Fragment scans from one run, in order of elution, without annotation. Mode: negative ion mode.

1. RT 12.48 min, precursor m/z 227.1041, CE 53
67.9150: 67.7 | 84.0460: 72.7 | 112.9748: 72.9 | 138.9231: 90.3 | 217.8132: 85.6 | 227.1038: 100.0

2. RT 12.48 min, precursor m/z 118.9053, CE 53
52.1346: 77.5 | 56.9090: 82.5 | 58.4438: 81.0 | 58.9040: 76.9 | 62.1341: 90.2 | 62.6072: 91.0 | 66.3133: 87.8 | 89.2369: 100.0

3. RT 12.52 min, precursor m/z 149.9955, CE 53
50.4217: 48.5 | 56.5504: 48.0 | 68.0325: 47.5 | 89.5077: 51.6 | 96.6315: 52.2 | 98.3266: 53.6 | 106.0061: 100.0 | 120.5806: 57.7 | 142.2346: 67.8

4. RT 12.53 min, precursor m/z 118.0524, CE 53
72.0092: 53.1 | 74.0250: 100.0 | 91.9735: 26.7 | 118.0522: 51.9

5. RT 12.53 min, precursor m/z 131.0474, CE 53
58.9743: 55.4 | 62.9683: 52.0 | 70.0299: 65.4 | 70.0983: 48.3 | 85.0664: 100.0 | 91.9912: 74.0 | 122.8736: 64.4

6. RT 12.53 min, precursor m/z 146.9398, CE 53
61.9883: 100.0 | 75.0146: 9.8 | 120.4599: 10.6

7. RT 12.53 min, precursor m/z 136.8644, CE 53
70.0644: 22.3 | 78.0605: 23.3 | 92.0484: 38.6 | 92.9290: 25.3 | 93.0354: 100.0 | 136.8642: 67.5

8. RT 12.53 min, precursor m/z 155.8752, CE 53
57.9755: 100.0 | 70.9888: 8.1 | 106.9381: 8.2 | 155.8750: 24.2

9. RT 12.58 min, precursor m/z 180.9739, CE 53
52.3649: 65.1 | 59.8734: 76.6 | 62.6688: 65.8 | 63.4731: 71.7 | 65.9386: 91.4 | 69.2186: 94.7 | 81.3245: 79.3 | 84.2430: 70.0 | 85.5120: 77.7 | 109.2576: 84.8 | 132.3624: 79.9 | 138.5027: 81.4 | 144.8193: 100.0 | 177.6558: 84.0

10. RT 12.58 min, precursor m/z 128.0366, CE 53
64.2675: 32.2 | 91.9762: 52.5 | 120.3559: 36.0 | 128.0368: 100.0

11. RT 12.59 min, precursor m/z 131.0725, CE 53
70.0298: 50.4 | 85.0664: 100.0 | 114.9689: 35.6 | 124.9682: 41.6 | 128.1370: 43.7 | 131.0732: 46.3

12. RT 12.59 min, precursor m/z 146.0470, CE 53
58.7626: 64.8 | 86.7287: 74.1 | 100.0485: 69.9 | 111.6717: 78.4 | 128.0363: 100.0 | 141.1831: 68.4

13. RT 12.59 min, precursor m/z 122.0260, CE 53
65.0224: 47.8 | 73.3123: 54.2 | 101.4498: 48.5 | 122.0260: 100.0

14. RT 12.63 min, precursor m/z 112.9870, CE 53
68.9959: 100.0 | 69.9800: 7.5 | 77.0017: 7.5 | 85.0302: 14.3

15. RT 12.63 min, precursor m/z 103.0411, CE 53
57.0343: 21.5 | 59.0137: 100.0 | 73.0297: 28.1 | 103.0410: 65.0

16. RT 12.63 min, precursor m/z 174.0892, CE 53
61.9882: 33.2 | 131.0839: 100.0 | 174.0887: 2.3

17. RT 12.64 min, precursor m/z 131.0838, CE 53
55.0084: 2.9 | 85.0664: 4.9 | 114.0212: 6.0 | 131.0839: 100.0

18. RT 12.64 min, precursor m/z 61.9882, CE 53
61.9883: 100.0

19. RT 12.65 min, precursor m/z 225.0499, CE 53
52.8933: 18.9 | 55.9836: 16.2 | 72.0091: 39.5 | 101.9811: 21.2 | 122.1209: 22.6 | 181.0617: 23.9 | 225.0499: 100.0

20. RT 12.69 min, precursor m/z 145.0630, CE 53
52.5957: 40.0 | 54.2711: 47.4 | 101.9175: 48.3 | 104.5018: 49.0 | 120.3905: 60.5 | 127.0529: 98.2 | 145.0634: 100.0

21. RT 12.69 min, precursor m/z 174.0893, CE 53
69.9553: 2.8 | 74.0251: 7.6 | 131.0837: 23.8 | 132.0875: 100.0

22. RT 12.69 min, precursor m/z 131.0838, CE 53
71.0137: 22.8 | 79.1853: 20.8 | 87.5493: 18.5 | 88.0411: 100.0 | 91.9766: 32.2 | 94.2936: 21.7

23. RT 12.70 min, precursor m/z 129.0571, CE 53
50.2822: 46.5 | 56.3805: 47.2 | 58.2938: 43.5 | 65.8951: 51.2 | 79.7373: 46.7 | 84.9437: 100.0 | 87.2640: 44.1 | 90.1049: 54.5 | 121.5748: 51.5

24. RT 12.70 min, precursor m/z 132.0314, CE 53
86.9593: 17.7 | 88.0410: 100.0 | 92.8749: 17.4 | 132.0318: 57.3

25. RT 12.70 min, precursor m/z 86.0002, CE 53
52.4279: 27.0 | 86.0003: 100.0

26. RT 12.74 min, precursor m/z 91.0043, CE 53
57.4020: 87.3 | 69.5659: 99.1 | 72.9067: 100.0

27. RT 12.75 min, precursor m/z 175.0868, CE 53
74.0250: 2.6 | 131.0839: 25.6 | 132.0878: 100.0

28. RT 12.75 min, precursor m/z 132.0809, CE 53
50.3235: 24.0 | 53.7507: 27.0 | 77.3075: 28.0 | 79.6041: 31.9 | 82.6739: 30.2 | 88.0412: 100.0 | 115.0053: 35.5

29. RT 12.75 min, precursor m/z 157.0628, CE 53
64.2753: 44.3 | 70.2125: 33.4 | 70.6182: 33.3 | 71.1692: 48.9 | 71.2251: 41.8 | 82.8710: 36.2 | 89.0249: 100.0 | 114.0571: 51.2

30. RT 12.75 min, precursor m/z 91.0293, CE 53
69.6041: 24.7 | 91.0295: 100.0

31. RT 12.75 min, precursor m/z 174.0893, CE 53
91.9745: 12.9 | 131.0840: 50.5 | 132.0871: 23.8 | 133.0887: 100.0

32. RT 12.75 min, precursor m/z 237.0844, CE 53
61.8423: 46.0 | 61.9884: 100.0 | 64.7430: 45.6 | 76.3362: 43.0 | 98.6800: 45.9 | 106.6490: 44.7 | 139.1941: 54.5

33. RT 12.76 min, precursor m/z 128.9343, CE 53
57.6345: 53.5 | 69.7330: 45.6 | 84.9436: 100.0 | 95.1776: 55.5 | 115.8251: 55.4 | 119.8526: 59.5

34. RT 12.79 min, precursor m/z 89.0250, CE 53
71.0140: 3.1 | 87.0094: 2.2 | 89.0251: 100.0

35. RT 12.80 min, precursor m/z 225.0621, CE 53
56.8366: 76.0 | 56.8757: 61.3 | 75.1404: 66.4 | 83.8936: 71.8 | 84.2963: 83.2 | 87.3097: 60.8 | 89.0251: 100.0 | 103.7133: 77.6 | 111.2727: 77.8 | 121.2087: 92.3 | 174.7467: 94.3

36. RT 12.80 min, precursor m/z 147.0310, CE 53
57.0347: 65.3 | 59.0095: 65.4 | 77.9969: 75.2 | 102.9500: 100.0

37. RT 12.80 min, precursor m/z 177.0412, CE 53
59.0136: 25.9 | 61.0371: 22.7 | 73.2808: 27.7 | 101.3559: 22.2 | 103.2058: 24.9 | 131.0840: 100.0 | 135.5406: 27.7

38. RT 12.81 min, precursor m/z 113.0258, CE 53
67.0599: 8.6 | 68.9958: 100.0 | 85.0301: 19.6 | 91.9762: 11.7

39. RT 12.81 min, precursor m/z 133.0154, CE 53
71.0138: 82.1 | 91.9749: 68.2 | 115.0052: 100.0

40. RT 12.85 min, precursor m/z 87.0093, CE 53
71.8880: 16.0 | 87.0093: 100.0

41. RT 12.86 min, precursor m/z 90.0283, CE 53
51.1586: 3.4 | 53.2289: 3.4 | 53.8045: 3.9 | 54.1442: 3.3 | 56.3677: 3.6 | 56.8045: 3.2 | 57.7784: 3.6 | 80.3163: 3.6 | 82.4078: 3.6 | 90.0286: 100.0

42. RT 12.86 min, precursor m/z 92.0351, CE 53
68.0446: 5.2 | 84.0561: 5.3 | 92.0353: 100.0

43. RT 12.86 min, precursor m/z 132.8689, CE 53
71.2239: 11.7 | 87.5757: 12.1 | 132.8694: 100.0

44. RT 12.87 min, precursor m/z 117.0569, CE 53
50.9479: 26.4 | 73.0295: 41.6 | 99.9268: 100.0

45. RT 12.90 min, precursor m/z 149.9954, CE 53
51.1582: 65.1 | 51.6595: 64.8 | 52.6803: 77.8 | 57.3885: 65.0 | 91.9752: 84.0 | 132.0801: 100.0

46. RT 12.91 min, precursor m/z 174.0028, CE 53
61.9883: 50.3 | 131.0839: 100.0 | 155.9477: 3.7

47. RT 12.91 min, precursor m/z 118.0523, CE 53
54.2798: 27.5 | 65.2406: 30.6 | 72.0094: 76.6 | 74.0249: 100.0 | 84.4456: 34.0 | 87.4708: 31.9 | 91.9734: 35.1 | 99.7625: 32.9

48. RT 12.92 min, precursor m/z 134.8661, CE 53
59.0136: 11.8 | 62.9413: 10.0 | 72.9933: 20.2 | 75.0090: 92.7 | 134.8670: 100.0

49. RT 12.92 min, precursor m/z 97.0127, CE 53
55.7278: 69.8 | 67.3658: 81.9 | 78.9594: 100.0 | 92.1672: 87.0

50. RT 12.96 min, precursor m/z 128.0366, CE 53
62.2141: 38.5 | 91.5065: 41.2 | 91.9736: 64.4 | 100.6777: 40.2 | 128.0366: 100.0

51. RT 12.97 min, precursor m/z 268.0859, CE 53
67.8870: 31.3 | 67.8907: 25.8 | 89.0076: 76.7 | 91.9751: 56.9 | 95.0248: 24.0 | 167.0398: 79.7 | 268.0861: 100.0

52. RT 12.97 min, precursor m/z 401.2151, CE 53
96.0100: 30.2 | 131.0845: 41.4 | 166.0888: 23.1 | 174.1788: 18.8 | 254.9483: 18.4 | 336.1373: 18.8 | 401.2175: 100.0

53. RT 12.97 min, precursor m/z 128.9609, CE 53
50.9678: 40.8 | 71.0429: 44.9 | 78.0314: 50.4 | 84.9438: 100.0

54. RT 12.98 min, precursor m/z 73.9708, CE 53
54.2140: 100.0 | 68.8901: 89.5

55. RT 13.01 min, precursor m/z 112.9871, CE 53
54.0695: 6.0 | 55.9788: 6.0 | 68.9958: 100.0 | 85.0304: 15.0

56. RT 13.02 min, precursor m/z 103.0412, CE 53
57.0344: 23.1 | 59.0137: 100.0 | 73.0297: 31.7 | 103.0413: 66.6

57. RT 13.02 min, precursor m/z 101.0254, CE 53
59.0137: 50.3 | 71.0138: 30.1 | 73.0297: 100.0 | 91.8678: 26.2 | 91.9779: 26.2 | 101.0254: 71.5

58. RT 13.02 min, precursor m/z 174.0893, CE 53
51.7226: 6.9 | 57.1301: 7.2 | 61.9883: 100.0 | 62.7357: 7.3 | 76.7269: 7.6 | 87.6840: 7.3 | 89.4723: 7.3 | 131.0839: 96.9 | 138.5657: 8.4 | 144.2782: 7.5

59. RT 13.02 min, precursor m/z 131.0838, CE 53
85.0665: 28.7 | 91.9720: 34.3 | 91.9770: 24.7 | 110.0826: 22.9 | 131.0838: 100.0

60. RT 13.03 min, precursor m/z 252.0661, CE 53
79.9577: 100.0 | 80.9656: 30.8 | 91.9731: 17.0 | 124.0086: 23.6 | 200.1733: 12.3 | 217.0097: 12.6 | 221.1938: 11.2 | 252.0667: 81.2

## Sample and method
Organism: Rattus norvegicus
Acquired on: Thermo Q Exactive Orbitrap
Study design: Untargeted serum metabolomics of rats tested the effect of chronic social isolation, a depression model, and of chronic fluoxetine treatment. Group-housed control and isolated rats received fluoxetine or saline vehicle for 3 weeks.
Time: 3 weeks treatment
Health: control (group housed)
Treatment: vehicle (saline)
Material: serum
Sample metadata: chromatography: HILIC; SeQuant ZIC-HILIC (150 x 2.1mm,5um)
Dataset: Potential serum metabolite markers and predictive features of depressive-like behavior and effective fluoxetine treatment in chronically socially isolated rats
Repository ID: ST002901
